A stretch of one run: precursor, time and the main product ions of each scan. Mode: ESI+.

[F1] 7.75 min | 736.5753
m/z 184.0733   43; 319.2622   9; 387.2931   31; 389.3065   65; 436.3165   10; 437.3312   49; 439.3037   74; 439.3375   106; 461.8733   9; 463.3098   98; 463.3405   156; 465.3594   22; 491.3767   23; 547.4672   9; 575.5050   277; 577.5042   9; 577.5272   16; 601.5256   9; 603.5227   16; 681.5048   22; 681.5504   10; 718.6094   18; 719.5672   50; 734.2353   9; 736.5821   999.

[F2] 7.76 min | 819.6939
m/z 184.0746   973; 185.0770   249; 186.0793   155; 264.2720   63; 520.3782   49; 521.3871   142; 522.3870   161; 545.3820   182; 546.3865   274; 575.5062   47; 576.5093   231; 604.5372   55; 625.5297   42; 633.5842   86; 634.5855   999; 636.6339   121; 760.6223   179; 784.6220   50; 802.6317   55; 817.0714   44; 817.1165   45.

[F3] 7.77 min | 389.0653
m/z 116.9693   318; 134.9797   41; 152.9893   32; 195.0365   999; 371.0554   164; 389.0684   63.

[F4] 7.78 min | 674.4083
m/z 189.1656   107; 203.1811   55; 337.2751   559; 339.2910   196; 355.2917   110; 365.3039   645; 555.1591   46; 592.4722   47; 614.1741   429; 616.1774   999; 627.5134   145; 657.5394   149.

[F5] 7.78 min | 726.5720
m/z 121.1079   11; 133.1037   17; 267.2224   11; 287.2343   13; 313.2511   23; 377.2660   13; 379.2838   26; 390.2811   13; 405.2999   138; 407.3148   90; 426.3239   12; 429.3078   17; 431.3146   30; 437.3650   17; 439.3766   27; 452.3488   16; 453.3257   35; 453.3521   14; 465.3947   16; 467.3606   14; 467.4020   21; 480.3682   38; 480.3965   20; 481.3543   62; 481.3885   14; 509.4326   28; 521.4484   29; 523.4777   80; 551.5140   27; 565.5018   20; 621.4889   53; 621.5453   12; 691.5926   22; 709.5384   56; 709.5934   39; 726.5696   999.

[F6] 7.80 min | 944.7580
m/z 291.1976   20; 293.2139   13; 489.3623   15; 491.3712   20; 517.4279   12; 529.4091   11; 577.5135   11; 599.5035   33; 600.5129   16; 601.5171   80; 609.4545   15; 615.5002   16; 617.5187   50; 627.4629   106; 628.4637   12; 629.4792   85; 631.5052   35; 633.5033   20; 633.5294   11; 643.4465   14; 645.4711   55; 755.6287   10; 767.6188   12; 771.6156   91; 781.6407   18; 783.6274   14; 797.6661   16; 891.7024   114; 893.7175   13; 909.7194   332; 926.7179   27; 926.7693   15; 927.7261   94; 941.7639   18; 944.7533   999.

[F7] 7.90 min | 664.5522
m/z 121.1016   14; 133.1019   15; 262.2561   15; 263.2408   17; 298.2634   25; 299.2686   15; 313.2745   91; 314.2784   137; 315.2793   80; 316.2730   26; 317.2820   27; 338.2787   14; 339.2780   15; 340.2946   23; 367.2866   186; 369.3007   63; 377.2707   21; 379.2839   150; 381.2990   32; 389.3054   37; 390.3093   84; 391.3125   88; 393.3027   35; 405.3008   34; 407.3169   143; 426.3967   15; 496.2660   17; 559.4728   164; 573.5238   13; 587.5027   92; 608.4002   27; 629.5410   248; 646.5570   19; 646.6174   35; 647.5542   370; 664.5610   999.

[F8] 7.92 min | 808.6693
m/z 184.0735   43; 245.2249   8; 262.2536   61; 263.2391   7; 293.2129   10; 337.2725   8; 384.3857   13; 389.3050   7; 390.2802   19; 392.2941   14; 417.3388   37; 419.3528   56; 481.4274   11; 509.3776   14; 527.3738   11; 535.4012   12; 549.4117   9; 577.5259   11; 591.4575   12; 599.5063   7; 600.5057   9; 603.5486   7; 605.4789   15; 616.6001   12; 625.5210   7; 625.6292   22; 628.6046   103; 630.6138   24; 646.6124   61; 667.6003   124; 749.5098   10; 749.6223   39; 773.6368   22; 790.6155   14; 806.0776   7; 808.6653   999.

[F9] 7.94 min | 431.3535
m/z 71.0870   22; 116.9690   185; 134.9800   38; 151.0758   90; 165.0914   196; 166.0952   102; 167.0706   250; 167.0967   57; 177.0955   44; 189.0884   24; 189.1176   41; 191.1041   33; 193.0868   50; 195.0358   584; 195.0621   23; 203.1098   29; 207.1035   69; 207.1423   43; 219.1350   26; 234.1544   23; 237.0838   726; 371.0642   23; 403.3611   39; 413.3456   54; 431.3558   999.

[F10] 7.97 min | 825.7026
m/z 184.0739   46; 397.3683   48; 398.3728   55; 640.6002   92; 641.6025   38; 642.6055   216; 683.5995   70; 684.6019   999; 764.5925   61; 765.6022   63; 766.6003   353.

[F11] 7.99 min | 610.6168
m/z 239.2341   31; 252.2710   36; 263.2392   66; 264.2700   159; 311.2591   41; 313.2746   659; 337.2739   545; 339.2891   34; 575.5043   999; 575.5414   115; 593.5179   114.

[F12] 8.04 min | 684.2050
m/z 73.0495   14; 147.0660   22; 207.0340   37; 221.0857   62; 267.0004   37; 281.0538   42; 295.1030   18; 324.9855   15; 341.0201   258; 355.0715   155; 359.0304   14; 400.9861   26; 429.0900   351; 475.0076   15; 489.0562   16; 684.2045   999.

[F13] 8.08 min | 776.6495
m/z 184.0740   222; 337.2755   25; 379.2832   15; 461.3626   42; 477.3595   29; 479.3741   42; 503.3750   19; 575.5023   9; 599.5041   268; 601.5185   21; 617.5151   9; 759.6184   29; 776.6526   999.

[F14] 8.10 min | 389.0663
m/z 116.9689   352; 134.9789   54; 195.0363   999; 371.0554   169; 389.0661   39.

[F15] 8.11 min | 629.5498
m/z 250.2540   49; 251.2567   39; 252.2682   88; 253.2718   60; 262.2533   603; 263.2569   451; 264.2694   999; 265.2724   764; 269.2260   32; 280.2636   87; 281.2679   65; 282.2803   139; 283.2833   110; 287.2381   67; 573.5230   35; 599.5964   109; 611.5406   49; 611.5964   592; 627.5649   32; 627.6137   62.

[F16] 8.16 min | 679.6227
m/z 121.1026   34; 245.2273   32; 263.2370   94; 264.2397   83; 265.2532   34; 379.2852   711; 380.2885   868; 381.3016   785; 382.3039   999; 383.3159   103; 384.3215   129; 405.3019   102; 406.3047   133; 407.3174   349; 408.3203   626; 409.3318   34; 410.3362   52; 492.4089   34; 546.4623   33; 573.4869   124; 574.4918   955; 601.5191   78; 602.5222   953; 644.5386   68; 662.5450   399.

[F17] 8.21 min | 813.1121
m/z 252.2686   58; 253.2724   62; 264.2690   473; 265.2722   464; 266.2759   143; 384.3905   59; 619.6205   47; 620.6241   124; 630.6201   119; 631.6223   267; 632.6251   999; 633.6343   59; 634.6439   177; 648.6268   32; 649.6322   94; 650.6386   331; 810.1200   34.

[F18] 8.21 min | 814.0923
m/z 184.0734   999; 252.2714   53; 253.2736   72; 264.2699   415; 265.2735   439; 266.2748   249; 267.2797   76; 283.2821   43; 384.3929   70; 385.3958   82; 620.6240   54; 621.6274   161; 630.6211   56; 631.6204   293; 632.6232   327; 633.6312   862; 634.6383   95; 635.6436   135; 649.6304   84; 650.6340   94; 651.6434   365; 795.6866   124; 811.0977   68.

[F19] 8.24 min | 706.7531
m/z 263.2369   62; 264.2413   61; 406.3049   31; 407.3170   506; 408.3211   910; 409.3245   796; 410.3351   46; 411.3384   34; 599.5046   81; 600.5090   272; 601.5120   999; 671.5524   50; 689.5642   456; 704.3481   41.

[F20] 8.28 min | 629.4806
m/z 239.2381   39; 293.2118   111; 355.2852   870; 356.2893   999; 383.3164   193; 384.3201   265; 412.3518   35; 496.4434   59; 523.4695   79; 524.4763   395; 551.5030   47; 552.5076   467.

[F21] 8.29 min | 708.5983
m/z 59.0646   29; 175.1501   5; 246.2318   12; 407.3054   20; 407.3209   30; 408.3198   82; 409.3168   100; 409.3400   28; 410.3268   148; 411.3036   8; 411.3342   91; 413.3359   12; 521.4575   9; 543.4682   14; 601.5097   34; 602.5179   66; 603.5152   139; 603.5452   15; 690.5960   5; 690.6498   31; 691.5673   57; 691.5898   42; 708.5990   999.

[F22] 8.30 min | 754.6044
m/z 173.1264   14; 203.1814   19; 287.2364   18; 363.2886   15; 407.3169   91; 433.3321   116; 435.3459   31; 439.3767   29; 454.3645   18; 455.3555   21; 455.3738   11; 457.3338   29; 459.3489   30; 467.4072   18; 479.3747   12; 480.3729   42; 481.3862   85; 495.4464   13; 523.4698   16; 548.4699   11; 549.4728   27; 549.4991   11; 565.4866   19; 576.5084   70; 577.5116   140; 578.5267   19; 579.5259   29; 593.5063   10; 593.5217   17; 621.5011   36; 649.5211   64; 694.5143   10; 737.5712   26; 737.6030   25; 752.2012   15; 754.5988   999.

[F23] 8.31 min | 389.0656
m/z 116.9686   327; 134.9780   42; 195.0360   999; 371.0550   170; 389.0652   48.

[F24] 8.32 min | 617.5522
m/z 250.2523   114; 251.2569   51; 262.2531   999; 263.2571   810; 264.2693   74; 265.2713   55; 280.2627   138; 281.2654   105; 355.3807   35; 582.5371   40; 587.5959   80; 599.5978   324; 615.6494   46.

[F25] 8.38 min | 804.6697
m/z 264.2684   37; 277.2169   31; 491.4098   91; 493.4235   35; 505.3898   677; 507.4051   86; 531.4047   23; 547.4722   21; 587.4697   21; 599.5046   26; 601.5120   28; 603.5334   102; 615.4992   134; 661.6102   31; 662.6152   63; 663.6218   428; 769.6307   33; 787.6437   304; 804.6666   999.

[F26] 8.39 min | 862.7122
m/z 184.0727   38; 293.2132   94; 338.2843   22; 477.3562   23; 479.3682   38; 491.3828   21; 535.4693   172; 547.4589   21; 563.4291   86; 563.4639   22; 564.4714   47; 565.4592   23; 565.4806   39; 577.4473   36; 577.5203   24; 589.4534   40; 589.5168   28; 591.4670   30; 591.4871   33; 600.5084   24; 601.5158   93; 603.4583   47; 603.5328   46; 605.4745   24; 606.4686   23; 617.4948   31; 631.4976   113; 677.6337   140; 826.6956   21; 827.6989   133; 834.6781   491; 844.6594   30; 844.7197   35; 845.6870   45; 845.7169   133; 862.7101   999.

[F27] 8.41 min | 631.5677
m/z 252.2686   106; 253.2722   79; 264.2694   999; 265.2728   789; 282.2796   186; 283.2828   132; 601.6097   106; 613.6111   375; 629.6208   41.

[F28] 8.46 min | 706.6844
m/z 59.0650   263; 133.1021   20; 184.0764   31; 203.1793   51; 204.1819   36; 263.2354   23; 269.2242   37; 270.2298   53; 271.2324   23; 287.2369   42; 288.2418   72; 289.2457   25; 314.2760   24; 383.3173   196; 384.3193   374; 385.3221   250; 407.3158   47; 408.3195   25; 409.3311   461; 431.3120   26; 432.3193   60; 433.3256   85; 435.3489   46; 463.3794   317; 489.3888   22; 491.4097   121; 517.4233   125; 545.4590   403; 573.4916   27; 600.5094   32; 601.5168   160; 630.6232   74; 685.5359   21; 689.5685   183; 704.3425   28; 706.6808   999.

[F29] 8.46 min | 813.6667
m/z 184.0738   136; 277.2178   147; 519.4418   207; 531.4062   22; 533.4216   238; 613.4844   430; 615.5021   16; 795.6766   27; 813.6697   999.

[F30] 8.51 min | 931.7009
m/z 277.2173   34; 278.2206   16; 489.3568   39; 490.3611   44; 491.3748   33; 492.3770   31; 493.3887   16; 494.3932   17; 601.5198   100; 602.5228   207; 604.5385   20; 613.4837   129; 614.4873   260; 615.4983   114; 616.5015   226; 651.4609   48; 771.6129   89; 772.6179   372; 782.6356   40; 878.7336   135; 895.7477   25; 896.7434   529; 909.7183   17; 913.7665   43; 928.7534   18; 928.8199   18; 931.7096   999.

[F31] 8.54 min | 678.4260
m/z 133.1053   50; 239.2294   33; 355.2957   162; 369.2903   41; 379.2841   574; 381.3037   841; 381.3291   168; 383.3150   168; 407.3044   130; 575.4947   258; 618.1859   999; 618.2083   400; 659.6442   110; 660.6263   110; 660.6572   55.

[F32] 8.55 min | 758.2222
m/z 147.0661   24; 149.0467   6; 207.0326   23; 221.0850   47; 266.9990   11; 281.0520   205; 295.1035   9; 299.0615   12; 326.9660   22; 341.0200   113; 355.0712   63; 359.0297   7; 400.9781   7; 415.0386   74; 429.0882   112; 435.3432   7; 436.3517   16; 475.0100   7; 503.1053   196; 741.1918   7; 755.8021   9; 755.8394   9; 758.2219   999.

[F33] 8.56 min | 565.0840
m/z 116.9689   44; 195.0364   299; 268.9503   47; 310.9974   68; 329.0106   137; 353.0463   35; 371.0566   999; 565.0839   74.

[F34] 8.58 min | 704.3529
m/z 184.0757   186; 263.2371   109; 263.2506   85; 313.2795   46; 319.2630   31; 341.2939   32; 379.2881   85; 381.3017   68; 383.3092   378; 407.3153   999; 407.3409   106; 409.3351   88; 575.5023   357; 599.4748   43; 599.5148   257; 601.5333   64; 687.5522   92.

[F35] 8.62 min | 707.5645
m/z 263.2372   49; 264.2405   32; 407.3163   498; 408.3205   642; 409.3324   471; 410.3359   579; 601.5191   172; 602.5230   999; 690.5753   160.

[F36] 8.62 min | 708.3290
m/z 264.2376   35; 265.2521   58; 407.3161   458; 408.3185   736; 409.3308   525; 410.3345   600; 411.3397   135; 601.5186   133; 602.5211   999; 603.5255   286; 690.5803   106; 691.5751   72.

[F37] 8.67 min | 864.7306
m/z 293.2099   361; 337.2720   71; 338.2802   47; 339.2895   92; 340.2896   53; 479.3708   156; 537.4879   661; 547.4579   53; 547.4783   90; 548.4771   88; 549.4798   108; 551.4893   44; 563.4297   58; 564.4738   106; 565.4726   123; 566.4873   101; 567.4883   96; 573.4575   45; 577.4459   186; 584.4359   103; 590.4786   55; 591.4639   999; 602.5189   82; 603.5312   228; 605.4788   883; 617.5026   44; 619.4948   185; 619.5241   46; 658.6534   43; 670.6147   41; 829.7156   714; 838.6603   54; 846.6645   44; 846.7377   49; 847.7171   536; 861.9647   71.

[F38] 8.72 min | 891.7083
m/z 179.1437   19; 219.1752   7; 275.1987   9; 277.2167   38; 293.2123   14; 294.2157   8; 337.2768   9; 351.2582   7; 563.5071   14; 564.5076   32; 575.5084   5; 577.5165   5; 591.4715   16; 592.4657   36; 597.4875   155; 599.5057   52; 601.5208   6; 604.4724   5; 605.4773   7; 611.4677   169; 613.4818   154; 617.4966   6; 618.4846   11; 620.5029   7; 629.4827   6; 631.4962   17; 632.5010   46; 637.4733   6; 856.7252   16; 862.7098   18; 873.6919   10; 873.7560   6; 874.7268   17; 874.7623   11; 888.8939   10; 891.7149   999.

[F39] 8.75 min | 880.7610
m/z 184.0730   18; 277.2166   34; 467.3765   26; 491.4122   12; 507.4050   21; 551.5045   235; 561.4691   31; 589.4838   396; 617.5130   22; 721.5967   158; 739.6613   191; 827.7125   25; 845.7235   199; 862.7459   20; 880.7519   999.

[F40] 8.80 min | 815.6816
m/z 184.0736   212; 277.2167   109; 519.4445   9; 521.4571   154; 533.4178   145; 559.4366   51; 561.4532   35; 587.4669   36; 589.4813   37; 601.5214   8; 615.4985   231; 797.6791   13; 813.0986   7; 815.6924   999.

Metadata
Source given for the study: Homo sapiens/Rattus norvegicus
Method: QTOF positive mode
Study: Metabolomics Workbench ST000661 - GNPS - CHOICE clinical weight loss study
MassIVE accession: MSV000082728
